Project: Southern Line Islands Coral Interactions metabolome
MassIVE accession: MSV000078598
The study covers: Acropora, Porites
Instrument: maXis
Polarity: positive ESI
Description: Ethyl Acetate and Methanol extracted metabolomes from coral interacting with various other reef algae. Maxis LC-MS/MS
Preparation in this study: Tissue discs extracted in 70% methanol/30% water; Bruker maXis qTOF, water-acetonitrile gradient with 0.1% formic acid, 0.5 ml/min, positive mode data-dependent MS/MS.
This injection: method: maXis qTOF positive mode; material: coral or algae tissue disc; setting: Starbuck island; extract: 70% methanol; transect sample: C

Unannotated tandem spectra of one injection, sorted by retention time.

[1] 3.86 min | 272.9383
<mz>271.1523 254.9144 230.0899 222.9517 216.9362 205.1349 191.1155 189.0519 166.0289 165.0021</mz>
<abundance>1000 704 549 591 648 789 606 845 704 535</abundance>

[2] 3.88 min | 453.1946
<mz>451.2531 386.3586 338.1495 322.1174 322.0346 321.1202 273.1226 265.1287 263.1172 247.8336</mz>
<abundance>1000 344 514 534 358 648 358 311 547 324</abundance>

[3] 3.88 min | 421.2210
<mz>387.1532 384.8812 293.9276 263.0565 244.2776 240.8987 215.1402 198.0872 178.0463 166.0675</mz>
<abundance>926 704 723 685 760 871 723 1000 926 982</abundance>

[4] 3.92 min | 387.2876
<mz>346.8985 299.9051 266.8630 229.1279 227.0358 217.0975 206.1312 205.1305 178.1201 80.8874</mz>
<abundance>120 115 113 111 127 106 127 1000 382 106</abundance>

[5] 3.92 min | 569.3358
<mz>464.3292 457.3519 443.7572 427.8979 410.1113 388.9054 373.1521 370.8182 330.9893 205.0067</mz>
<abundance>788 731 769 1000 788 769 942 711 827 865</abundance>

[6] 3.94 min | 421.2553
<mz>338.3881 302.0182 296.1872 273.8893 210.8960 167.1078 140.0820 133.0582 131.1298 123.1172</mz>
<abundance>839 1000 613 774 677 693 661 726 645 613</abundance>

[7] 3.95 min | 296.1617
<mz>278.9090 277.1501 254.9430 251.9076 239.9202 237.8990 231.9353 209.0099 185.1137 133.0857</mz>
<abundance>548 571 500 512 679 512 560 500 1000 571</abundance>

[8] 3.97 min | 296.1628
<mz>272.1335 260.9335 242.9388 235.1352 194.9178 192.8973 185.1157 152.9463 123.0114 115.0583</mz>
<abundance>520 570 470 550 520 530 1000 490 540 530</abundance>

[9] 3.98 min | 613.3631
<mz>518.0048 487.7823 464.8229 451.0280 447.9476 442.2495 380.8194 367.0987 301.1371 185.1076</mz>
<abundance>701 719 737 860 1000 754 684 649 737 789</abundance>

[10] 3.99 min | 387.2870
<mz>387.2825 303.1022 263.1212 252.1007 210.9830 206.1436 205.1306 178.1216 141.0686 128.0284</mz>
<abundance>98 116 105 116 98 194 1000 252 100 102</abundance>

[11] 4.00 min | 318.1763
<mz>316.1542 250.9044 249.9406 233.9252 233.0799 205.1303 178.1145 151.1156 144.0796 63.0131</mz>
<abundance>217 213 204 209 213 1000 270 204 278 230</abundance>

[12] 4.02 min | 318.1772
<mz>304.0034 300.8882 294.9554 277.0904 245.8945 230.8816 224.9056 214.9018 205.1291 178.1206</mz>
<abundance>279 302 296 274 274 291 279 291 1000 749</abundance>

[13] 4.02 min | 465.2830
<mz>463.2471 377.2039 376.0065 358.8020 357.9504 352.8587 337.2467 319.2367 277.1898 171.1091</mz>
<abundance>1000 452 473 548 452 408 731 430 462 473</abundance>

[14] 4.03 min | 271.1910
<mz>234.9533 229.1490 213.1391 212.1407 198.9282 198.1349 185.1139 184.1160 153.0101 139.0685</mz>
<abundance>341 319 326 326 319 362 1000 478 304 341</abundance>

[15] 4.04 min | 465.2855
<mz>388.8619 356.9982 327.9184 277.1068 237.1014 227.1407 205.1262 185.1127 184.0959 157.1018</mz>
<abundance>960 980 920 1000 900 940 960 980 1000 920</abundance>

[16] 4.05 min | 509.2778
<mz>507.2735 452.8170 436.8950 426.0140 344.1457 334.3870 326.1367 323.8798 303.1432 174.0400</mz>
<abundance>1000 371 397 422 388 448 397 440 371 397</abundance>

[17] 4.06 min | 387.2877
<mz>348.9069 223.1438 206.1318 205.1304 179.1172 178.1190</mz>
<abundance>31 41 132 1000 36 232</abundance>

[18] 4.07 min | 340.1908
<mz>337.1736 321.1813 314.1470 277.8961 271.9067 268.2140 255.8878 241.0560 133.0812 109.0977</mz>
<abundance>903 1000 742 854 790 758 742 887 823 742</abundance>

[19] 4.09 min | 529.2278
<mz>484.1839 411.1725 395.1656 338.1453 322.1263 321.1228 292.1455 265.1312 263.1221 136.0727</mz>
<abundance>344 142 135 254 497 1000 134 132 135 390</abundance>

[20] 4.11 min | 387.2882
<mz>206.1338 205.1313 179.1236 178.1198</mz>
<abundance>105 1000 33 195</abundance>

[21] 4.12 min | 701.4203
<mz>641.1422 608.1106 596.3298 593.7324 579.0040 559.3134 544.9514 446.7737 322.9752 133.0861</mz>
<abundance>600 750 667 1000 717 634 717 734 734 650</abundance>

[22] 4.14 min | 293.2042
<mz>257.1195 248.1177 231.1096 230.1066 212.0941 211.1299 199.0635 194.0864 189.9758 160.1290</mz>
<abundance>328 767 339 733 1000 511 300 656 294 556</abundance>

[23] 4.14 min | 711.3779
<mz>530.2148 529.2114 512.1783 501.2127 485.1870 484.1852 466.1547 339.1522 338.1483 321.1205</mz>
<abundance>420 879 131 404 126 405 122 178 1000 258</abundance>

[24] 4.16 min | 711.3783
<mz>530.2137 529.2648 529.2075 501.2094 484.1941 339.1526 338.1505 321.1186 288.1826 249.0950</mz>
<abundance>435 303 1000 345 405 315 887 393 327 303</abundance>

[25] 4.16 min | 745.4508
<mz>743.8917 729.4628 725.4474 601.7072 590.4241 588.6119 573.7473 483.1954 432.8326 187.0761</mz>
<abundance>776 653 796 1000 674 959 796 776 674 653</abundance>

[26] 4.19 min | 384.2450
<mz>333.6529 333.4093 311.1068 304.9207 285.8963 205.1300 204.1244 203.1105 183.1479 124.0808</mz>
<abundance>171 218 212 184 188 1000 174 198 225 191</abundance>

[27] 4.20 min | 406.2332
<mz>403.2272 386.2646 352.8552 349.0223 344.8960 205.1281 179.1527 166.0854 144.0699 136.0759</mz>
<abundance>812 750 874 781 828 734 656 1000 719 797</abundance>

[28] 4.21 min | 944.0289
<mz>895.4924 810.6062 792.7199 776.6631 771.3971 736.8453 626.0315 366.1420 293.1364</mz>
<abundance>590 1000 846 872 820 641 487 718 948</abundance>

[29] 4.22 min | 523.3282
<mz>521.2164 438.2153 423.1437 412.0364 405.8461 394.0723 334.9591 318.8707 284.0884 177.0464</mz>
<abundance>750 839 1000 982 928 750 714 874 803 661</abundance>

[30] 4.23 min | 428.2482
<mz>426.7419 399.2134 378.8526 376.0067 348.8252 325.9610 280.8953 244.1687 144.0768 133.0881</mz>
<abundance>800 667 694 627 694 627 614 733 1000 694</abundance>

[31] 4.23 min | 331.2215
<mz>329.1928 300.7675 279.8705 218.0135 216.2012 204.9725 148.0581 143.0850 140.9172 117.0932</mz>
<abundance>811 868 1000 774 811 755 717 774 887 811</abundance>

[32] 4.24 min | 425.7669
<mz>389.0979 361.3817 358.8926 256.2701 177.1137 166.0898 155.0828 147.1030 146.0933 144.0795</mz>
<abundance>722 709 722 709 1000 709 736 806 695 875</abundance>

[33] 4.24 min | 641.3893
<mz>639.3560 567.2055 559.8726 518.4939 493.4072 433.4535 402.0139 350.9547 304.1736 132.9871</mz>
<abundance>1000 456 647 471 588 544 500 456 456 721</abundance>

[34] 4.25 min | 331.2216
<mz>329.1957 276.8917 269.9167 263.1209 259.9119 251.9077 224.8996 181.0893 145.0055 144.0197</mz>
<abundance>1000 388 364 405 413 802 463 364 504 463</abundance>

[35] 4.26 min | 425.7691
<mz>403.8596 364.8595 358.2292 353.3787 297.8749 297.1437 177.1072 159.1040 133.0865 102.0676</mz>
<abundance>609 563 540 678 517 621 517 552 1000 667</abundance>

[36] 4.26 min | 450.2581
<mz>447.7366 413.2613 394.8351 393.9916 342.0851 339.1098 324.8407 166.0852 133.0881 102.0676</mz>
<abundance>870 963 870 944 852 870 1000 870 815 981</abundance>

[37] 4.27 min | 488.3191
<mz>475.1261 470.3075 455.4258 397.8743 327.2558 309.1751 222.1531 217.0946 206.1253 202.1159</mz>
<abundance>946 873 946 836 909 818 1000 745 909 745</abundance>

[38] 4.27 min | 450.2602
<mz>448.1623 447.7621 349.9823 347.9189 338.3297 334.9263 265.1686 188.0955 144.0747 133.0927</mz>
<abundance>526 695 568 537 558 547 652 589 1000 526</abundance>

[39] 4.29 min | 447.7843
<mz>381.4566 355.7024 336.4068 279.1120 269.9544 264.0226 177.1094 166.0854 144.0723 133.0873</mz>
<abundance>570 733 604 651 500 640 1000 570 604 640</abundance>

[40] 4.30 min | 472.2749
<mz>416.6794 395.8841 326.9716 293.2013 221.1360 210.1165 166.0898 155.0977 144.0741 133.0859</mz>
<abundance>626 626 674 638 891 662 1000 614 638 1000</abundance>

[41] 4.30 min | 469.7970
<mz>443.6905 413.2871 402.2656 399.3528 371.9308 339.2553 188.1064 166.0906 161.1113 144.0771</mz>
<abundance>743 985 700 686 657 671 671 1000 700 729</abundance>

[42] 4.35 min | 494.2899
<mz>492.5591 473.0984 454.8445 416.8908 317.0927 188.1065 177.1154 158.0915 155.0977 144.0728</mz>
<abundance>484 579 569 495 463 674 569 537 548 1000</abundance>

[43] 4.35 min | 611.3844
<mz>563.2548 546.0896 531.9913 503.8339 489.8770 443.8876 432.2612 412.0406 392.8723 198.0900</mz>
<abundance>667 750 1000 709 687 771 854 917 875 854</abundance>

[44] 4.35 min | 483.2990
<mz>476.8200 447.2065 430.2975 384.4129 241.1459 175.0957 161.9714 144.0750 133.0876 124.0830</mz>
<abundance>428 655 613 420 479 403 479 521 1000 513</abundance>

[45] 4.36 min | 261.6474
<mz>244.9337 218.9374 205.1280 189.1343 181.0787 165.9778 153.0128 136.9200 133.0675 98.0956</mz>
<abundance>1000 364 364 388 504 357 357 520 442 364</abundance>

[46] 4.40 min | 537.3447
<mz>480.3121 424.8162 384.8775 378.3882 375.3397 356.1720 265.1299 259.0626 215.1257 131.0708</mz>
<abundance>814 763 830 830 1000 864 864 746 881 746</abundance>

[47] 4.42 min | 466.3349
<mz>463.2476 412.2863 338.2505 337.2493 319.2390 227.1434 213.1639 209.1347 199.1480 139.0946</mz>
<abundance>346 423 434 1000 522 335 363 401 385 346</abundance>

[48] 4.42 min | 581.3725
<mz>478.1990 470.9624 462.9884 454.8532 428.8625 398.0138 385.9052 352.8743 235.0072 106.0264</mz>
<abundance>912 947 632 614 807 684 649 842 632 1000</abundance>

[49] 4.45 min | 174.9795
<mz>156.9798 152.9610 138.9502 120.9389 120.0799 118.0731 116.0510 110.1063 97.9872 91.0551</mz>
<abundance>349 335 1000 329 329 362 262 322 295 409</abundance>

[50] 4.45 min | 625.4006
<mz>506.8315 495.3901 488.3627 472.8386 447.0844 432.8779 428.8127 395.1716 308.1683 177.1100</mz>
<abundance>920 900 940 840 1000 880 960 840 880 880</abundance>

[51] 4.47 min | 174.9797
<mz>157.9637 156.9594 155.0184 139.9455 138.9500 120.9436 104.9980 100.9307 92.9527 51.0814</mz>
<abundance>328 1000 302 370 353 302 454 328 513 311</abundance>

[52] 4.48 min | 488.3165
<mz>470.2888 428.8522 414.2657 413.2576 403.8760 396.8748 337.9639 148.0727 144.0700 137.1087</mz>
<abundance>1000 461 471 451 451 618 588 471 490 500</abundance>

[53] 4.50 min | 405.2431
<mz>403.2297 389.8440 383.9053 377.3624 353.1617 314.8599 287.0716 281.8350 179.1473 109.0936</mz>
<abundance>812 783 652 623 768 739 638 797 1000 768</abundance>

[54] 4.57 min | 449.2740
<mz>447.2877 447.2446 446.7523 429.7408 341.9677 339.2605 308.0846 146.0910 134.0889 124.0755</mz>
<abundance>504 1000 446 512 438 463 463 504 471 471</abundance>

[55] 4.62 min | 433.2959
<mz>342.3581 305.0494 267.8984 247.8370 231.9327 229.1072 167.0618 139.9998 121.0656 117.0890</mz>
<abundance>928 839 982 768 910 786 928 1000 910 857</abundance>

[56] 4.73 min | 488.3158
<mz>472.2504 470.2838 455.2693 428.8426 418.1151 405.3735 383.1886 365.3582 353.8245 320.3868</mz>
<abundance>529 1000 600 529 529 612 541 612 788 753</abundance>

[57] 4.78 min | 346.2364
<mz>286.1988 232.1602 231.1413 230.1406 205.0869 202.8612 174.0747 168.0383 116.0670 102.0557</mz>
<abundance>293 345 858 1000 298 298 639 272 424 251</abundance>

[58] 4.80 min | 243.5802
<mz>241.0719 226.1740 198.1882 194.9457 194.0907 161.0003 149.1015 140.1448 121.0700 102.9787</mz>
<abundance>470 1000 427 461 419 419 539 692 436 410</abundance>

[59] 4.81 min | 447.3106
<mz>388.2783 356.8260 320.2587 315.8997 309.1547 306.1001 263.1181 159.1168 158.0737 101.0608</mz>
<abundance>944 755 849 830 792 830 812 1000 755 924</abundance>

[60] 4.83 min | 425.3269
<mz>408.9742 382.1840 334.3803 322.3277 299.8089 260.9239 254.1590 253.1446 203.1700 117.0911</mz>
<abundance>1000 452 423 433 539 423 481 586 414 423</abundance>
